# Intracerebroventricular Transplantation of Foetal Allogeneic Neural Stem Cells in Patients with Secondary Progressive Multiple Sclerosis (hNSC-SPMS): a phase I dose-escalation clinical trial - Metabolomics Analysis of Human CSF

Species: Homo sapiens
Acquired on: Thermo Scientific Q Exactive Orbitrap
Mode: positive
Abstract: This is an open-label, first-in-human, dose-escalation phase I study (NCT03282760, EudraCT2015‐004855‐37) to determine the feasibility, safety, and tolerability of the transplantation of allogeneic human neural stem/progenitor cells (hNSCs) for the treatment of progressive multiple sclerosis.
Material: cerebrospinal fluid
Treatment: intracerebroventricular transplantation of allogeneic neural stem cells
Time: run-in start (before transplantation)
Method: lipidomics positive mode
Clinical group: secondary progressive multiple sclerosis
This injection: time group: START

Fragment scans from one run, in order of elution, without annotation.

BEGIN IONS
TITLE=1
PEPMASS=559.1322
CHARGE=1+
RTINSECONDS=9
436.6621 100
311.0781 96
225.2830 94
105.1160 92
380.7646 88
88.9063 81
67.8868 71
END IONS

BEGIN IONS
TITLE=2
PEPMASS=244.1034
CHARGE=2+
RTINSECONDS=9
119.0192 100
161.0659 78
179.0763 58
142.0350 57
137.0295 57
160.0457 25
101.0092 11
124.0252 4
161.0403 4
59.3998 3
END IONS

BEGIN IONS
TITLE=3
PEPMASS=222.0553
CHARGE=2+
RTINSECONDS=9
116.9863 100
134.9967 88
98.9758 79
158.0125 65
153.0067 37
176.0217 17
196.1137 15
111.0077 15
142.4254 15
126.6014 15
END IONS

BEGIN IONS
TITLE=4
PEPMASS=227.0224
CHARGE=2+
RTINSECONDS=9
144.0323 100
162.0430 65
121.0167 38
163.0633 32
139.0270 29
167.0557 28
181.0734 22
247.0126 19
129.3433 15
58.1465 15
END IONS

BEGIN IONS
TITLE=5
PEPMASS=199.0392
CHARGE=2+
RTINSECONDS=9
175.9855 100
98.9759 82
134.9962 58
116.9717 55
158.0123 53
116.9863 46
164.6319 40
69.0465 36
205.2195 36
162.0370 35
END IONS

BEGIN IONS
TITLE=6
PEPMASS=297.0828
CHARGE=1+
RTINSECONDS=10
283.0305 100
132.9876 72
181.0090 67
80.9485 64
281.0511 52
82.9456 37
91.0578 32
138.0067 27
205.1731 25
225.0434 24
END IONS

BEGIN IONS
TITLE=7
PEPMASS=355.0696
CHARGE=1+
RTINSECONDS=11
191.0406 100
91.0579 76
285.0089 71
80.9485 56
62.9826 45
96.9221 27
73.0478 20
178.8996 19
162.9970 18
175.0572 17
END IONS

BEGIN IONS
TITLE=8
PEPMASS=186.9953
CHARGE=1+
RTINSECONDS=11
104.9927 100
END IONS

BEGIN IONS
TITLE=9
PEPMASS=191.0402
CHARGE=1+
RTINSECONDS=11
191.0402 100
173.0297 15
62.9827 3
167.0556 1
END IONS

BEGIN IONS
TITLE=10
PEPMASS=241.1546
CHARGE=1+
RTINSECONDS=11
241.1545 100
62.9826 22
98.9194 14
80.9485 8
82.9455 7
225.0432 6
100.9176 3
196.1409 3
181.0070 2
116.9860 2
END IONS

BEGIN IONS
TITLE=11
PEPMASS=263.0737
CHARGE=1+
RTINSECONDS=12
98.9194 100
62.9826 64
263.0737 44
203.0525 32
82.9456 22
80.9484 19
104.9927 10
80.9444 3
147.0032 3
85.9278 2
END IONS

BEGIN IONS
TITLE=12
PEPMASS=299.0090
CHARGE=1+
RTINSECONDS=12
135.0029 100
62.9826 7
104.9928 4
END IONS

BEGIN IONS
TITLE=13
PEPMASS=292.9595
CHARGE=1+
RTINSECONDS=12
128.9536 100
END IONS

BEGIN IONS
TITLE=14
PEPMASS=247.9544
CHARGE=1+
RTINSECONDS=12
82.9456 100
104.9929 38
105.9959 27
207.1111 9
80.9486 6
61.9876 3
55.8939 3
END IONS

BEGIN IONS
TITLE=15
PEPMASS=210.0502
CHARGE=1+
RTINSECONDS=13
210.0503 100
132.0630 6
87.9850 6
55.9527 5
53.9794 5
59.9742 5
END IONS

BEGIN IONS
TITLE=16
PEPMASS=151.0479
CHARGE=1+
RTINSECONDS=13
151.0480 100
131.9322 24
END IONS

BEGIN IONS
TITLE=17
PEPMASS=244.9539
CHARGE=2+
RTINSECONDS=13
80.9485 100
104.9927 62
186.9954 2
END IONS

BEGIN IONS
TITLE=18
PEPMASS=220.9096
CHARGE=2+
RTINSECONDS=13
80.9485 100
104.9927 9
END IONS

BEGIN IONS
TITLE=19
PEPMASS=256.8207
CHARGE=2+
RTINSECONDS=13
80.9485 100
82.9456 33
140.9034 5
138.9065 5
END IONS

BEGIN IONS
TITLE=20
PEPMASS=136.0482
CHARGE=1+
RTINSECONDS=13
136.0482 100
91.0555 1
END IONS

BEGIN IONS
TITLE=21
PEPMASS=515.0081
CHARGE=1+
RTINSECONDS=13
186.9953 100
104.9927 90
268.9981 42
128.9537 40
80.9484 8
82.9456 4
220.9099 3
292.9591 3
198.8626 2
268.9693 2
END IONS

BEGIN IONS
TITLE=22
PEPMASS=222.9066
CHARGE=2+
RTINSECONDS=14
80.9485 100
82.9456 95
104.9927 22
225.0427 12
164.9207 4
140.9037 3
END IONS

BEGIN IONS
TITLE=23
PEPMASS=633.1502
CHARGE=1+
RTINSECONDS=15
128.9536 100
104.9928 89
244.9539 86
186.9950 85
246.9501 59
268.9984 56
80.9487 54
82.9456 34
292.9591 22
633.1531 20
END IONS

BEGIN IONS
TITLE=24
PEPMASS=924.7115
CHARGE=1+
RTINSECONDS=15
128.9537 100
244.9537 88
186.9945 82
80.9487 77
568.0441 73
641.7126 69
398.7085 54
124.8304 54
END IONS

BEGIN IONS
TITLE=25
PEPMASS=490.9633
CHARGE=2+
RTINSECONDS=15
104.9927 100
186.9954 79
80.9485 69
244.9539 37
128.9536 33
268.9985 18
162.9511 7
82.9455 6
198.8620 5
256.8212 5
END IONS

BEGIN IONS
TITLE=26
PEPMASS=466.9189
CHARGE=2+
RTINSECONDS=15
104.9927 100
80.9485 90
244.9539 56
186.9953 36
128.9537 26
162.9511 10
268.9975 7
220.9101 7
END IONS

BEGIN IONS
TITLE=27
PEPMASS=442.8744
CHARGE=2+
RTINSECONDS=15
80.9485 100
104.9927 61
244.9540 35
220.9096 22
186.9952 18
128.9537 17
162.9511 9
138.9064 2
END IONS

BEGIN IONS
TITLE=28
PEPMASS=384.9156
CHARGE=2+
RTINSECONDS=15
80.9485 100
104.9927 96
186.9955 21
128.9536 19
244.9544 12
162.9508 10
END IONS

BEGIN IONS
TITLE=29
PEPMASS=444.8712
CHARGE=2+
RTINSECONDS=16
80.9485 100
104.9927 89
82.9455 41
244.9535 31
186.9951 27
128.9536 25
246.9510 16
222.9066 14
359.0284 9
96.9222 7
END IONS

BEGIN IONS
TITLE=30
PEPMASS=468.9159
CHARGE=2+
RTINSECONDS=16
104.9928 100
80.9485 59
82.9456 53
186.9952 45
128.9536 37
244.9537 31
246.9509 23
268.9982 10
162.9511 5
164.9474 5
END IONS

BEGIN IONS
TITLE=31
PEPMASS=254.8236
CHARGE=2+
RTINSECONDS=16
80.9485 100
138.9064 9
END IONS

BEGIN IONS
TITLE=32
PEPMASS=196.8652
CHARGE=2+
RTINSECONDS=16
80.9485 100
END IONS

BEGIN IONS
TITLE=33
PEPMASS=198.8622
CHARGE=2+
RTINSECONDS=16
80.9485 100
82.9456 50
END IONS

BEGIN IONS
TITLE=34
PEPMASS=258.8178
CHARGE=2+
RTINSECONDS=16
82.9456 100
80.9485 95
140.9035 11
154.9691 6
142.9006 3
198.8631 2
END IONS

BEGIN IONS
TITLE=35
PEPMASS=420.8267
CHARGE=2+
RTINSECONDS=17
80.9485 100
104.9927 39
82.9456 36
220.9094 19
222.9064 17
244.9537 13
128.9535 7
186.9955 7
198.8620 6
162.9509 5
END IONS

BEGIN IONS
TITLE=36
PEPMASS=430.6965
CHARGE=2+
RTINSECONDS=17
80.9485 100
196.8652 16
82.9456 15
198.8620 13
138.9064 11
256.8213 7
254.8236 6
140.9030 5
135.0030 3
END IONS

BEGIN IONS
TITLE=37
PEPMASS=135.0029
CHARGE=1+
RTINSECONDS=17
135.0030 100
62.9827 29
104.9927 4
END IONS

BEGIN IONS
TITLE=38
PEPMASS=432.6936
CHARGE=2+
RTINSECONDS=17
104.9927 100
80.9485 94
186.9954 60
82.9456 39
198.8621 21
196.8648 10
128.9538 10
138.9065 10
256.8204 10
140.9034 9
END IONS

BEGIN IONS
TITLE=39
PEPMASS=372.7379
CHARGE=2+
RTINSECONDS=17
80.9486 100
138.9064 22
82.9456 19
196.8653 15
198.8623 15
140.9035 11
91.0580 6
256.8198 3
END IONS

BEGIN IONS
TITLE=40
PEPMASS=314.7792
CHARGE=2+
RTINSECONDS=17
80.9486 100
82.9456 26
138.9068 7
198.8625 5
196.8653 4
140.9037 3
END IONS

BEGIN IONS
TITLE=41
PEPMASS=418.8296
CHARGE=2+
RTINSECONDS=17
80.9485 100
104.9927 28
220.9095 21
244.9541 9
196.8650 7
138.9062 6
162.9510 5
128.9537 5
186.9957 4
END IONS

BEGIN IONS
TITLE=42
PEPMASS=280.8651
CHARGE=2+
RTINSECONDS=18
80.9485 100
82.9456 46
104.9927 16
140.9033 3
164.9207 3
299.0616 2
END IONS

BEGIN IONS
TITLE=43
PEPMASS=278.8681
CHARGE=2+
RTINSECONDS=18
80.9486 100
104.9928 10
138.9066 3
END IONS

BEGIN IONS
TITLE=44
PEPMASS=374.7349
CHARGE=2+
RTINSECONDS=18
80.9486 100
82.9456 48
198.8624 25
128.9537 23
140.9034 20
138.9064 15
196.8655 7
200.8596 7
256.8233 4
END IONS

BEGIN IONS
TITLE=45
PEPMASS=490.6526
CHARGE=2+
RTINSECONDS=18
104.9927 100
80.9485 82
186.9954 66
128.9537 35
244.9539 32
268.9985 22
82.9456 15
198.8624 11
162.9506 10
196.8647 9
END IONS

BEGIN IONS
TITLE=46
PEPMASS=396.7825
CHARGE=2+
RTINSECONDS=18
80.9486 100
82.9456 29
220.9099 13
198.8625 11
138.9068 11
104.9926 10
196.8656 7
140.9032 7
222.9063 7
280.9639 3
END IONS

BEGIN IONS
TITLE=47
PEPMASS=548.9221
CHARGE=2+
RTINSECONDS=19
104.9928 100
80.9486 97
244.9539 84
186.9953 69
128.9537 54
268.9984 18
256.8211 9
198.8618 8
162.9507 8
220.9095 7
END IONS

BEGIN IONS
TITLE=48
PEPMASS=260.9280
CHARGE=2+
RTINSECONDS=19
96.9223 100
62.9826 35
82.9456 21
80.9486 11
120.9664 5
END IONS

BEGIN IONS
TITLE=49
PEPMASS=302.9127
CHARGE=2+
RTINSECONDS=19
80.9485 100
104.9927 47
128.9536 43
163.0345 3
62.9825 3
191.0403 3
162.9509 3
244.9534 3
186.9957 2
END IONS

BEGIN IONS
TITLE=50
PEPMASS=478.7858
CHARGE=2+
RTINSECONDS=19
80.9486 100
128.9535 50
104.9926 42
82.9456 24
220.9092 21
222.9063 14
244.9537 14
186.9955 12
196.8649 5
185.7210 5
END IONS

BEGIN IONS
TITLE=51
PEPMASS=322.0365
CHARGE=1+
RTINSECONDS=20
158.0301 100
80.9484 7
82.9454 5
240.0328 5
104.9926 5
205.8758 2
118.9113 2
79.0343 2
57.0888 2
74.1090 2
END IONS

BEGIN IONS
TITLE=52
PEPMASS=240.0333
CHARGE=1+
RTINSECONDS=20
158.0300 100
80.9485 17
82.9455 8
96.9224 2
END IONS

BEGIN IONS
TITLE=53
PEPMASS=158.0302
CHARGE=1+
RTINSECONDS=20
158.0299 100
116.9868 16
98.9227 12
64.0075 11
END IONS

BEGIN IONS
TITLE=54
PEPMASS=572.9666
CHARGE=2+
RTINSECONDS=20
104.9927 100
186.9954 96
128.9536 68
244.9538 60
268.9982 56
80.9486 42
292.9600 10
162.9509 7
268.9155 4
62.9825 2
END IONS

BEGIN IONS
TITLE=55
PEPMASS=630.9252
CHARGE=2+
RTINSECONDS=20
244.9539 100
104.9928 60
128.9537 56
186.9951 54
80.9486 50
268.9982 33
162.9508 9
292.9588 9
268.9156 7
220.9097 6
END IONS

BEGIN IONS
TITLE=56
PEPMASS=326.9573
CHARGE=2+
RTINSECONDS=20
104.9928 100
80.9486 94
128.9537 75
186.9950 15
163.0340 14
162.9510 9
62.9825 6
244.9540 6
97.2961 2
135.6924 2
END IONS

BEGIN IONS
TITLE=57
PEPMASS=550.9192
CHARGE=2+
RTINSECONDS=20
104.9927 100
128.9537 98
186.9954 67
244.9537 51
80.9485 45
246.9509 42
82.9456 39
268.9981 23
164.9479 7
162.9502 6
END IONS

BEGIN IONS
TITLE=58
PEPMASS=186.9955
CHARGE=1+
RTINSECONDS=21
104.9927 100
END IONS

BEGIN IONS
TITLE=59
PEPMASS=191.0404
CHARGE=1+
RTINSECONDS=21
191.0403 100
173.0297 16
62.9826 3
167.0554 1
END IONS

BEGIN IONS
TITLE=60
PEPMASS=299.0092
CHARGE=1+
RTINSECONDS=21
135.0029 100
104.9927 3
62.9826 2
END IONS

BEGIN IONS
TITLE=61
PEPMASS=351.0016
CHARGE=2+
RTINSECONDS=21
104.9927 100
186.9953 46
128.9536 28
268.9988 2
END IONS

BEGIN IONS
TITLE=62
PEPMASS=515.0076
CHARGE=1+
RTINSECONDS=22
186.9954 100
104.9927 87
268.9983 40
128.9536 24
292.9581 2
END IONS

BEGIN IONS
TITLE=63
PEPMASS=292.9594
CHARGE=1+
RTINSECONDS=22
128.9536 100
END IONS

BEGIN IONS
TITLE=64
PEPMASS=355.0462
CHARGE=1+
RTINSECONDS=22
191.0403 100
191.0764 20
91.0577 11
231.0329 8
62.9826 6
128.9536 5
178.8995 4
285.0109 4
213.0229 4
173.0297 3
END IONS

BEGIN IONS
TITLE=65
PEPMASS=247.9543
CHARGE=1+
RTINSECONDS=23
82.9457 100
104.9928 56
105.9963 34
225.0426 10
135.9205 5
END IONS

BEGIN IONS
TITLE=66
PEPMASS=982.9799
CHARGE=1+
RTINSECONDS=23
128.9537 100
268.9976 72
292.9590 69
244.9544 54
186.9954 47
131.9404 29
68.8880 29
184.0425 29
135.1032 28
354.2844 28
END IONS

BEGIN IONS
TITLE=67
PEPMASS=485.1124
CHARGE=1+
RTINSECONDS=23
485.1117 100
128.9534 49
98.9197 30
96.9224 20
144.9276 18
202.9435 12
62.9827 12
158.0938 10
END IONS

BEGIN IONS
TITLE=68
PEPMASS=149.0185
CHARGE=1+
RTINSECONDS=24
62.9826 100
73.9287 6
114.9884 6
END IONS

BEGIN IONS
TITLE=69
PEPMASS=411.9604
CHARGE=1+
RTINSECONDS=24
104.9928 100
82.9457 53
248.0042 51
311.0189 35
157.9646 33
351.7664 31
64.0153 26
END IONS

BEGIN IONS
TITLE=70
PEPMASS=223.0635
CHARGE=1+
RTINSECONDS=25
223.0635 100
80.9485 66
82.9456 60
207.0318 17
104.9928 17
91.0578 10
93.0323 4
209.0106 4
188.0848 3
150.1397 3
END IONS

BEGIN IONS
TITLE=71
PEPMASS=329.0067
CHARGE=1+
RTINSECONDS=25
104.9927 100
128.9536 32
247.0033 12
78.9564 10
82.9456 7
186.9954 5
227.0219 3
END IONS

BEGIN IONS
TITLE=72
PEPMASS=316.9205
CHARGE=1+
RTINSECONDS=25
128.9536 100
234.9181 17
212.9717 3
87.9081 3
84.8785 3
END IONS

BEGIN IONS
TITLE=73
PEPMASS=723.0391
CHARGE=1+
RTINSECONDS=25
226.9878 100
268.9987 53
128.9532 32
186.9954 32
632.8083 32
181.9011 31
290.2843 31
576.1647 30
129.0783 29
62.9826 24
END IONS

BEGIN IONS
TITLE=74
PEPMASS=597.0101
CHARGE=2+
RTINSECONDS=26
186.9953 100
104.9927 69
268.9984 60
128.9536 33
292.9597 6
316.9233 3
234.9178 2
END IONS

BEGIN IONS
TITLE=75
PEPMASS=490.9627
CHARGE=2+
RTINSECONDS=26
104.9928 100
186.9955 69
128.9537 62
80.9486 51
244.9540 39
268.9994 19
162.9508 7
511.2872 5
480.0949 4
80.3560 4
END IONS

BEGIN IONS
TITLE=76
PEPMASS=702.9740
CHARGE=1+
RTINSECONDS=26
128.9536 100
292.9600 47
316.9212 12
254.2828 5
326.9861 4
87.1217 4
68.0856 4
END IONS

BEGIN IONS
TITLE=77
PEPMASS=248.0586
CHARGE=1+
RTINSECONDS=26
104.9929 100
225.0429 80
82.9455 42
105.9963 26
159.1855 14
137.9882 12
85.1142 12
END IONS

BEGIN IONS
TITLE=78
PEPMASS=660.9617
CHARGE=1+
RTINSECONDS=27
128.9541 100
179.4071 57
244.1892 56
83.9497 52
145.5724 52
198.4013 51
93.3249 43
60.1075 43
END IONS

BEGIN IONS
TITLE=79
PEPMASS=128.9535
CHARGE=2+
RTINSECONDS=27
128.9536 100
62.9826 23
86.0970 1
END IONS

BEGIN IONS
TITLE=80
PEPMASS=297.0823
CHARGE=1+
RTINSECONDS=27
283.0308 100
281.0516 42
91.0584 31
67.0190 23
84.1102 21
END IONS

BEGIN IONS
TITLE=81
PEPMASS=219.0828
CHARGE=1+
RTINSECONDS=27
219.0826 100
159.0505 56
134.9962 25
78.9562 22
177.0607 16
62.9827 14
190.7908 12
78.9475 12
112.0847 12
END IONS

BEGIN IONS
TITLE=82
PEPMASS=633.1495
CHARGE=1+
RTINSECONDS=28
633.1495 100
616.8659 56
128.9536 56
582.6651 49
411.3454 47
432.2894 47
169.2135 40
END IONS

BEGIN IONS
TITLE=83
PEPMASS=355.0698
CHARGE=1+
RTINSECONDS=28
91.0579 100
191.0409 99
191.0764 63
285.0094 49
128.9538 30
355.0690 30
269.0767 23
306.3744 22
73.0475 18
56.9532 18
END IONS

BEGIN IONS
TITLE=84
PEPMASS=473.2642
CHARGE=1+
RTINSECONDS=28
59.0613 100
END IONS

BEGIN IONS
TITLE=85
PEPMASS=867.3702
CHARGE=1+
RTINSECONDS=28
453.1668 100
128.9536 20
292.9598 10
429.3728 7
462.0695 6
393.0905 6
164.1390 6
64.0308 5
END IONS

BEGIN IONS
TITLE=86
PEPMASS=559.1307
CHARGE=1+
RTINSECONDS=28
559.1325 100
226.9882 55
62.9826 50
104.9929 24
144.9848 22
128.9543 17
186.9952 17
181.1925 16
149.0182 16
421.3585 15
END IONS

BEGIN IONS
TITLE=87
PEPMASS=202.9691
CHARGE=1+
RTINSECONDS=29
119.0193 100
137.0295 70
62.9826 69
120.9665 23
161.0656 18
179.0763 14
148.9772 7
80.9490 6
END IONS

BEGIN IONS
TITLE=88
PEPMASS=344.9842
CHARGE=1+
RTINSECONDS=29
104.9928 100
262.9813 29
53.9461 6
186.0670 6
52.0205 5
END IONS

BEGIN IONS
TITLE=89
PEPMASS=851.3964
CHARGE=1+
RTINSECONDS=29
437.1935 100
184.9006 5
368.9600 5
171.1562 5
60.0479 5
87.8715 5
END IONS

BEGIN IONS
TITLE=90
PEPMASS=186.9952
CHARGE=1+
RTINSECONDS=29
104.9927 100
END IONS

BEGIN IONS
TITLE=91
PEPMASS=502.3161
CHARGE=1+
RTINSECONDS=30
88.1128 100
270.0279 19
352.7076 18
318.1247 18
222.8378 17
61.9701 17
59.9756 15
END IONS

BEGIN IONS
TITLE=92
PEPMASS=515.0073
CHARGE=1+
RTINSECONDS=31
104.9927 100
186.9954 98
268.9983 45
128.9537 5
269.0262 3
268.9692 2
END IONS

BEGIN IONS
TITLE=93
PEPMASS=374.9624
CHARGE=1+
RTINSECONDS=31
128.9537 100
186.0441 5
58.1613 5
103.2222 5
55.6677 5
144.3670 4
116.7327 4
63.0960 4
63.8349 4
64.2334 4
END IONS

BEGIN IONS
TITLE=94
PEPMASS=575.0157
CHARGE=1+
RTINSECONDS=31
104.9928 100
247.0038 91
186.9955 52
128.9542 39
329.0067 37
220.8144 24
304.1354 24
562.3986 24
91.8616 20
END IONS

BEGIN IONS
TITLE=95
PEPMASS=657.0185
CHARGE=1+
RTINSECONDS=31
247.0042 100
329.0074 78
104.9926 57
411.2957 46
275.9795 40
488.4615 37
372.9509 36
62.9441 36
652.8205 35
115.1169 35
END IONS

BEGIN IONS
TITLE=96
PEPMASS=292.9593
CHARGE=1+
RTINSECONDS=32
128.9536 100
END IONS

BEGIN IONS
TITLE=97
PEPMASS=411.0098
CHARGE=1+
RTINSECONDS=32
104.9927 100
247.0029 60
358.1023 7
346.2308 7
82.9459 7
74.9724 5
END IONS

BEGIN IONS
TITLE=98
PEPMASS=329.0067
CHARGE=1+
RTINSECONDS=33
104.9927 100
247.0036 17
226.9052 2
END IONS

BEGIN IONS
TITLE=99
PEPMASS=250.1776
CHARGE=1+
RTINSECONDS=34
250.1778 100
229.0011 38
164.8331 36
178.8027 36
62.0860 34
175.1019 34
56.9633 31
53.9868 30
END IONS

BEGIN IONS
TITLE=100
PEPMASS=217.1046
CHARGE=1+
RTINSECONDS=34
217.1053 100
158.5567 14
93.5912 13
60.0057 13
92.6220 12
81.5230 12
50.4720 11
64.8876 11
83.3689 11
END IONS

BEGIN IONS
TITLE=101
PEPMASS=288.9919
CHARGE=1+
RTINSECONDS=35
64.9782 100
104.9928 82
206.9884 38
149.8793 26
END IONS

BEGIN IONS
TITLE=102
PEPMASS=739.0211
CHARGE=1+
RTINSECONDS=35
104.9926 100
644.5348 72
611.5745 71
708.3503 66
305.2120 66
548.4485 63
61.9049 46
END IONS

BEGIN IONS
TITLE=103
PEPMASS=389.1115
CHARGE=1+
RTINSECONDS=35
104.9931 100
299.0607 86
374.3158 83
91.0825 76
151.0826 74
89.9236 68
88.9994 65
END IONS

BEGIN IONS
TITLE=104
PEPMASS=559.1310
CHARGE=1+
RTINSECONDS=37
559.1307 100
365.8757 31
226.9889 31
195.8874 27
END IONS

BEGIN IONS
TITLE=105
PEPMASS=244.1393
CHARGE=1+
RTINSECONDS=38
119.0192 100
161.0659 70
179.0765 64
142.0351 58
137.0295 57
160.0459 30
184.0816 8
101.0089 6
124.0246 4
236.2927 4
END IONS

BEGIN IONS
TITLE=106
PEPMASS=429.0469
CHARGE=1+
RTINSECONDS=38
359.0310 100
331.2336 87
238.0194 83
403.8700 74
106.0948 66
57.0744 56
END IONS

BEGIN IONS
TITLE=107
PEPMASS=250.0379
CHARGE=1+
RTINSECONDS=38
146.0706 100
76.0641 98
92.0717 93
187.9658 90
END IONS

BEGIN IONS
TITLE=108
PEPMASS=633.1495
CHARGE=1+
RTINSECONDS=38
565.3661 100
509.2923 97
179.4025 88
61.4848 85
88.5164 84
314.9417 83
106.4498 81
78.7725 77
65.5800 76
79.8055 74
END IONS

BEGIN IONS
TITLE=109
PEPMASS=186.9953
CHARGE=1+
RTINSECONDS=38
104.9927 100
END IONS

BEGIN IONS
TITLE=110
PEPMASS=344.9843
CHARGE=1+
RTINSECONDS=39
104.9927 100
262.9814 14
261.0294 8
253.7119 6
107.8913 5
132.0094 4
57.9166 4
END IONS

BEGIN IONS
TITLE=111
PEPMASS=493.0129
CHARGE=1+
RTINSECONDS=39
104.9928 100
247.0031 61
186.9962 17
128.9535 12
329.0087 8
94.0757 7
END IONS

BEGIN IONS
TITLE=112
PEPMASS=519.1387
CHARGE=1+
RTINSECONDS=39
450.6732 100
435.3071 95
116.9027 88
134.0056 86
69.0075 80
END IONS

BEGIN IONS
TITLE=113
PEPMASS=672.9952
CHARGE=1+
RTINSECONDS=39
197.3211 100
79.8515 94
89.0784 93
122.8844 91
65.6237 87
65.7564 84
60.2554 80
END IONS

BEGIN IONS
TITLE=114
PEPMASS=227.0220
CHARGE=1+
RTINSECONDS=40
62.9826 100
144.0321 32
162.0436 17
121.0166 15
139.0273 13
227.0209 10
181.0743 10
163.0634 8
167.0557 8
144.9850 8
END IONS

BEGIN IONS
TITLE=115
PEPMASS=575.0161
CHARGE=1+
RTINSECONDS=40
104.9929 100
247.0038 79
550.0342 27
226.5081 26
235.4288 25
135.2351 23
66.2657 22
155.4491 21
79.6718 21
70.2036 20
END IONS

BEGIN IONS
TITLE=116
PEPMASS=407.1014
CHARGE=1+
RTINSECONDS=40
150.1108 100
371.2088 94
106.8520 92
61.9065 92
169.0889 91
136.1330 87
75.9272 71
END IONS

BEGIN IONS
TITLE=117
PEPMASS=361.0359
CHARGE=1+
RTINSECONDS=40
175.7564 100
120.0501 98
333.5131 97
110.5224 97
180.7645 95
125.7432 93
117.8302 91
61.9517 88
82.2073 86
89.6520 85
END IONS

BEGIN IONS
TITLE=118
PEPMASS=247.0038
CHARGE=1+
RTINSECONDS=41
104.9928 100
82.9457 4
89.4962 3
85.0155 2
105.5596 2
57.3205 2
END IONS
